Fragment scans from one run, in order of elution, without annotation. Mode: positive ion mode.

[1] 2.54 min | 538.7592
peaks = {147.0782: 258, 155.0831: 160, 227.0997: 146, 244.1283: 999, 245.1319: 183, 252.1299: 130, 323.1719: 143, 437.2141: 107, 471.2357: 124, 479.2683: 105}

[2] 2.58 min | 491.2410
peaks = {110.0693: 999, 197.1105: 400, 214.1265: 477, 240.1196: 607, 252.1120: 400, 269.1219: 423, 289.1411: 500, 380.1632: 463, 468.2718: 396, 479.2356: 594}

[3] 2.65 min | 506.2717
peaks = {126.0567: 197, 127.0870: 999, 155.0804: 326, 186.1219: 172, 235.1195: 169, 244.1284: 495, 283.1751: 353, 324.1606: 183, 333.1795: 197, 486.2464: 305}

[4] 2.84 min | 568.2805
peaks = {244.1302: 593, 245.1111: 999, 266.1116: 484, 323.1743: 180, 339.2018: 150, 341.1757: 161, 345.0507: 165, 396.7261: 203, 432.2229: 176, 531.7313: 149}

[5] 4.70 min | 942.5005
peaks = {136.0752: 757, 155.1601: 899, 317.2457: 999, 361.2218: 799, 365.1770: 871, 448.9346: 871, 533.2548: 885, 700.6710: 785, 875.2117: 928, 897.5357: 928}

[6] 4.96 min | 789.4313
peaks = {169.1348: 127, 229.1533: 999, 373.1457: 161, 374.1530: 88, 449.2210: 85, 486.2318: 136, 650.3503: 120, 651.3390: 85, 668.3583: 124, 682.3663: 137}

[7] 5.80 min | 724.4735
peaks = {217.1312: 45, 392.6937: 43, 421.2632: 44, 437.1909: 999, 438.1956: 206, 439.1942: 115, 440.2117: 43, 446.7088: 44, 454.1935: 43, 720.4833: 42}

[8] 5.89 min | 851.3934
peaks = {129.1036: 116, 201.1387: 84, 229.9159: 97, 240.1092: 88, 429.4385: 93, 437.0894: 93, 437.1921: 999, 438.1938: 639, 439.1949: 161, 808.0011: 169}

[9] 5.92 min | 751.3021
peaks = {86.0938: 162, 170.1318: 192, 176.0694: 164, 191.0264: 167, 203.1040: 167, 258.1512: 189, 338.1597: 167, 409.1761: 311, 437.1957: 999, 606.5272: 167}

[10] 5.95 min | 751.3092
peaks = {184.0656: 110, 198.1236: 117, 200.1391: 115, 235.0779: 132, 427.8047: 112, 437.1931: 999, 438.1992: 356, 471.3286: 109, 625.5328: 107, 707.4806: 110}

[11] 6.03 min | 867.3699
peaks = {192.1021: 53, 193.8695: 56, 201.1188: 62, 308.6926: 54, 356.1650: 53, 437.1910: 60, 453.1657: 999, 453.2202: 71, 454.1696: 506, 455.1663: 209}

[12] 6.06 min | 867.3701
peaks = {437.1888: 79, 438.1992: 31, 453.1669: 999, 454.1693: 285, 454.2294: 32, 455.1672: 126}

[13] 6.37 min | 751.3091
peaks = {86.0949: 114, 124.9965: 111, 337.1053: 293, 339.1129: 113, 437.0727: 123, 437.1929: 999, 438.1944: 416, 493.0132: 116, 517.3020: 121, 695.3502: 114}

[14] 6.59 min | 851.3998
peaks = {146.9756: 70, 323.1719: 70, 437.1935: 999, 438.1972: 326, 518.3197: 293, 519.3216: 135, 519.5582: 70, 524.2586: 70, 542.3145: 76, 643.2622: 74}

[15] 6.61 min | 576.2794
peaks = {47.0003: 146, 86.0993: 181, 146.9811: 644, 173.0143: 153, 194.8508: 148, 313.2724: 999, 314.2748: 223, 459.2472: 879, 460.2563: 387, 518.3222: 633}

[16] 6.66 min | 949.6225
peaks = {184.0739: 272, 203.0549: 101, 216.0548: 101, 459.2440: 194, 496.3429: 999, 497.3465: 138, 498.3396: 191, 518.3172: 230, 518.3873: 114, 621.2793: 147}

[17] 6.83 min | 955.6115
peaks = {104.1043: 107, 184.0739: 169, 459.2495: 82, 460.2547: 53, 496.3442: 99, 497.3538: 54, 518.2352: 52, 518.3189: 999, 519.3244: 344, 522.3519: 224}

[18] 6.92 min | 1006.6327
peaks = {104.1046: 108, 184.0710: 49, 481.3462: 61, 482.3570: 59, 502.3347: 35, 504.3465: 35, 522.3530: 999, 523.3573: 303, 544.3378: 68, 1003.6973: 35}

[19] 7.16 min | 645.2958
peaks = {282.8558: 187, 286.9898: 587, 287.9935: 291, 288.9904: 213, 369.1229: 168, 389.3367: 180, 465.1426: 163, 465.2342: 999, 466.2398: 199, 645.2987: 348}

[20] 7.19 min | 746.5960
peaks = {105.1203: 135, 184.0739: 999, 185.0775: 154, 185.1622: 127, 283.1436: 137, 361.2733: 166, 605.5463: 314, 606.5558: 186, 608.3500: 131, 645.3057: 188}

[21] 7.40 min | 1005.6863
peaks = {104.1070: 112, 483.3307: 61, 487.2300: 54, 487.2780: 73, 524.3706: 999, 525.3710: 308, 526.3789: 100, 546.3536: 319, 547.3557: 89, 548.3566: 56}

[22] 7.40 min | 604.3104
peaks = {104.1078: 227, 155.0090: 216, 267.2660: 269, 335.0674: 196, 341.3034: 986, 342.3081: 286, 487.2762: 999, 488.2821: 269, 546.3495: 519, 547.3611: 422}

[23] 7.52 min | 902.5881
peaks = {312.3251: 122, 392.3004: 125, 423.2849: 72, 448.3167: 78, 449.3256: 77, 466.3294: 999, 467.3313: 326, 510.2919: 102, 572.3661: 76, 756.5449: 88}

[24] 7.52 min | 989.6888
peaks = {104.1081: 155, 104.1241: 64, 466.3260: 263, 467.3282: 78, 524.3699: 999, 525.3715: 313, 526.2582: 65, 537.1273: 65, 546.3750: 73, 550.3829: 297}

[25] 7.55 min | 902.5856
peaks = {104.1068: 78, 309.0216: 83, 312.3259: 106, 395.2513: 80, 448.3134: 107, 466.3274: 999, 467.3326: 489, 468.3368: 77, 488.3158: 189, 572.3724: 93}

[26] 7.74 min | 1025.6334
peaks = {321.2392: 104, 341.3027: 999, 342.3132: 216, 477.2976: 312, 478.2923: 155, 495.3030: 166, 508.3819: 122, 510.4054: 220, 535.2963: 125, 557.2849: 198}

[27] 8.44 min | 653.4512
peaks = {242.1779: 51, 267.1230: 91, 267.2406: 56, 323.1870: 68, 349.1662: 52, 349.2102: 999, 350.2142: 225, 351.2175: 61, 463.2889: 55, 471.2404: 114}

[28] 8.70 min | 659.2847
peaks = {69.9665: 131, 220.2211: 151, 351.2233: 857, 352.2175: 149, 470.9966: 151, 526.2726: 134, 639.3145: 158, 643.5651: 136, 656.8152: 142, 659.2836: 999}

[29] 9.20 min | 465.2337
peaks = {85.1038: 132, 124.9386: 192, 127.0743: 120, 128.9524: 103, 139.0717: 128, 150.1085: 114, 183.0423: 186, 450.3133: 114, 450.7648: 132, 465.2338: 999}

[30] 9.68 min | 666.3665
peaks = {223.0511: 345, 271.2032: 288, 279.1128: 569, 335.1795: 245, 453.1175: 457, 509.1842: 697, 510.1847: 336, 565.2505: 309, 621.3057: 999, 622.3107: 450}

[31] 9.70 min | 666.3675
peaks = {215.1395: 161, 272.2162: 165, 279.1118: 224, 335.1727: 247, 433.1554: 166, 509.1884: 522, 510.1886: 168, 565.2405: 310, 621.3085: 999, 622.3132: 639}

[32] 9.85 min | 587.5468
peaks = {104.1078: 142, 135.0039: 138, 162.0520: 136, 177.1149: 150, 290.1780: 128, 295.1944: 142, 432.2365: 122, 451.3744: 176, 465.2271: 182, 587.5456: 999}

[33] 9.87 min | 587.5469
peaks = {111.0808: 156, 142.8670: 165, 147.0145: 167, 179.1023: 167, 221.1368: 193, 343.1525: 173, 344.2175: 179, 467.2384: 167, 577.9250: 179, 587.5523: 999}

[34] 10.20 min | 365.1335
peaks = {107.0449: 816, 145.1018: 859, 149.0216: 957, 151.0377: 900, 158.9618: 999, 162.0485: 844, 220.0145: 816, 275.1691: 929, 297.1649: 985, 349.2103: 802}

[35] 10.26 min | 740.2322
peaks = {119.0304: 114, 141.1630: 110, 177.1143: 123, 184.0724: 999, 561.3498: 102, 601.5140: 197, 603.5380: 168, 700.2017: 105, 736.5714: 194, 738.5513: 117}

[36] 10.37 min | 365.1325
peaks = {144.0786: 768, 201.1329: 768, 204.1097: 833, 216.1451: 768, 217.1077: 781, 243.0412: 922, 258.1095: 871, 282.3143: 756, 308.3085: 999, 344.1649: 948}

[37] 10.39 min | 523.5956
peaks = {59.9659: 214, 95.0870: 197, 216.9230: 300, 270.3214: 271, 283.2635: 342, 465.2179: 223, 520.5875: 248, 520.6225: 200, 521.5787: 188, 523.5965: 999}

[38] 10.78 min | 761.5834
peaks = {87.0475: 115, 146.9800: 93, 184.0728: 999, 184.1036: 98, 185.0740: 129, 191.0125: 95, 200.1220: 102, 295.0778: 93, 353.9847: 93, 757.5575: 123}

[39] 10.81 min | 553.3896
peaks = {151.0085: 113, 230.9922: 124, 270.2776: 167, 309.2757: 218, 313.1810: 999, 314.1844: 122, 315.1691: 149, 550.6294: 148, 551.6292: 399, 553.3901: 281}

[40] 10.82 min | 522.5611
peaks = {88.0745: 162, 184.8909: 214, 230.0941: 190, 270.2763: 223, 297.3434: 155, 319.2176: 153, 381.3335: 242, 465.2381: 207, 520.5833: 186, 522.5626: 999}

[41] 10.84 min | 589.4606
peaks = {96.9300: 143, 104.0097: 170, 140.0698: 141, 147.0144: 141, 175.1074: 179, 203.0749: 157, 254.9579: 146, 300.8777: 148, 310.3067: 265, 587.5482: 999}

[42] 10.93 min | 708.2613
peaks = {184.0735: 100, 333.0621: 101, 667.2347: 999, 668.2371: 438, 669.2275: 601, 670.2398: 118, 671.2261: 176, 685.2644: 110, 686.2523: 98, 708.2650: 104}

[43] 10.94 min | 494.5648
peaks = {87.0401: 95, 90.9742: 102, 162.0518: 98, 184.8866: 182, 216.1014: 108, 242.2877: 108, 245.0599: 123, 260.8122: 122, 394.4210: 98, 494.5615: 999}

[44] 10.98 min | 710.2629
peaks = {663.4454: 265, 664.4416: 325, 667.2391: 918, 668.2418: 406, 669.2319: 999, 670.2454: 332, 671.2473: 194, 685.2443: 277, 708.2594: 418, 710.2612: 461}

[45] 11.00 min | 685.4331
peaks = {117.0933: 112, 176.0634: 123, 206.8912: 122, 216.9299: 100, 221.2221: 101, 233.0280: 142, 496.2722: 167, 552.3212: 148, 609.3910: 148, 685.4327: 999}

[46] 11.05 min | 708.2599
peaks = {184.0749: 82, 190.0140: 61, 667.2372: 999, 668.2368: 195, 669.2338: 449, 670.2397: 154, 685.2460: 168, 686.2485: 62, 687.2433: 154, 708.2643: 166}

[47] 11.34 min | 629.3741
peaks = {147.0144: 162, 158.9610: 162, 162.0522: 112, 165.9292: 114, 198.8562: 97, 236.1889: 112, 310.8835: 117, 364.8886: 102, 517.8564: 110, 629.3725: 999}

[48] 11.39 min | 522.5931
peaks = {104.0085: 128, 157.0080: 121, 158.9619: 121, 175.0364: 127, 270.3120: 142, 278.9879: 136, 381.3299: 181, 399.2211: 127, 465.2310: 176, 522.5907: 999}

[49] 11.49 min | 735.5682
peaks = {176.0593: 70, 184.0724: 999, 184.0962: 97, 185.0741: 117, 186.1317: 71, 206.8898: 75, 216.9212: 102, 333.2190: 66, 347.8886: 66, 735.5588: 78}

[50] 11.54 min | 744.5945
peaks = {119.0810: 115, 122.1066: 117, 184.0444: 119, 184.0734: 999, 185.0775: 177, 216.9242: 122, 227.1966: 131, 233.0195: 205, 376.1771: 131, 380.0272: 125}

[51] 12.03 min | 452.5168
peaks = {107.0469: 103, 135.0037: 98, 158.9968: 100, 160.0337: 98, 162.0459: 122, 181.9463: 95, 226.9803: 93, 269.0793: 100, 450.2514: 140, 452.5183: 999}

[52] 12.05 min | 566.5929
peaks = {147.0145: 193, 242.8399: 143, 281.2967: 195, 282.2773: 999, 283.2837: 278, 284.2945: 183, 299.3046: 453, 310.3092: 779, 311.3073: 444, 327.3353: 340}

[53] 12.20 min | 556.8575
peaks = {82.9469: 370, 90.9768: 669, 158.9656: 722, 162.9945: 387, 176.0612: 704, 216.9198: 999, 226.9479: 422, 234.0242: 348, 508.5382: 911, 509.5484: 678}

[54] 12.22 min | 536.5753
peaks = {162.9921: 238, 216.9245: 244, 218.9149: 290, 238.0129: 208, 254.2877: 198, 281.2984: 444, 282.2808: 601, 282.3178: 217, 299.3063: 458, 536.5719: 999}

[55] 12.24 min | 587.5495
peaks = {80.9465: 69, 104.0044: 75, 135.0088: 72, 160.0317: 74, 165.0166: 71, 208.8935: 76, 216.9204: 192, 354.9030: 75, 449.2364: 138, 587.5485: 999}

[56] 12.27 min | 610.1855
peaks = {167.0544: 222, 221.0849: 266, 239.0944: 694, 240.0977: 198, 285.0107: 323, 299.0612: 380, 355.0694: 999, 356.0705: 492, 357.0692: 321, 418.9965: 449}

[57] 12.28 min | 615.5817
peaks = {167.0552: 266, 216.9211: 226, 218.9209: 354, 239.0933: 343, 301.0622: 379, 355.0697: 239, 356.0663: 368, 357.0695: 292, 358.0704: 362, 615.5773: 999}

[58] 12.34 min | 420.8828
peaks = {90.9754: 805, 134.0170: 522, 158.9626: 775, 160.0320: 522, 162.9964: 798, 217.9259: 798, 226.9493: 999, 278.0851: 567, 294.0511: 537, 321.1355: 544}

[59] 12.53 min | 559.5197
peaks = {90.9768: 126, 134.0152: 128, 185.9236: 140, 226.9514: 413, 230.9487: 138, 235.1060: 144, 253.9278: 265, 319.2218: 130, 388.2014: 136, 559.5149: 999}

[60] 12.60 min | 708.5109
peaks = {495.2699: 449, 496.2680: 143, 497.2726: 94, 551.3291: 795, 552.3294: 264, 607.3895: 999, 608.3936: 514, 663.4525: 834, 664.4571: 464, 665.4615: 157}

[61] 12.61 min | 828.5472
peaks = {124.0866: 208, 148.0892: 76, 163.1004: 70, 164.1203: 80, 165.0799: 73, 165.1138: 417, 166.0981: 999, 167.1000: 278, 216.9246: 65, 420.8805: 95}

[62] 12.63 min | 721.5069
peaks = {184.0746: 523, 495.2704: 403, 496.2812: 209, 551.3264: 573, 607.3990: 217, 608.3877: 306, 663.4583: 196, 664.4440: 159, 666.4706: 153, 685.4357: 999}

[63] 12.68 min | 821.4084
peaks = {157.1475: 100, 158.9640: 96, 160.0842: 97, 162.1024: 170, 163.0988: 179, 230.9846: 91, 231.7403: 89, 685.4355: 999, 686.4384: 314, 687.4455: 158}

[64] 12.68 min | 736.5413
peaks = {74.0980: 101, 86.0988: 100, 183.9444: 110, 184.0725: 999, 185.0767: 98, 226.9573: 104, 252.8766: 88, 411.0243: 89, 551.3286: 144, 593.0568: 97}

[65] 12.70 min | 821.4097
peaks = {154.1022: 133, 160.0847: 219, 161.0036: 128, 162.1025: 305, 184.0657: 263, 685.4333: 999, 685.5175: 122, 686.4399: 790, 687.4406: 137, 756.5255: 137}

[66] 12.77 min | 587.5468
peaks = {159.0892: 114, 164.1180: 137, 191.0095: 118, 216.9198: 232, 219.1214: 124, 247.9308: 116, 253.9169: 126, 256.0977: 130, 450.2611: 182, 587.5452: 999}

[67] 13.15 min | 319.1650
peaks = {106.1193: 91, 123.8832: 93, 135.0523: 88, 162.0620: 116, 209.1246: 111, 213.1108: 204, 236.1071: 128, 258.1384: 91, 278.1350: 102, 319.1666: 999}

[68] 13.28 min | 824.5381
peaks = {83.0838: 79, 158.9616: 104, 184.0727: 999, 359.1689: 74, 360.8473: 84, 619.6789: 83, 756.5496: 130, 757.5668: 115, 807.4097: 75, 822.5192: 84}

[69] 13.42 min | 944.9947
peaks = {216.0896: 517, 226.9473: 500, 304.9041: 500, 359.1707: 569, 439.1278: 517, 441.2800: 543, 450.0087: 569, 655.8109: 718, 785.9537: 587, 945.0026: 999}

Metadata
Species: Homo sapiens
Acquired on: maXis
Material: sputum
Method: C18 reversed-phase, positive ESI, maXis qTOF
Dataset: Cross Sectional CF Sputum Samples
Accession: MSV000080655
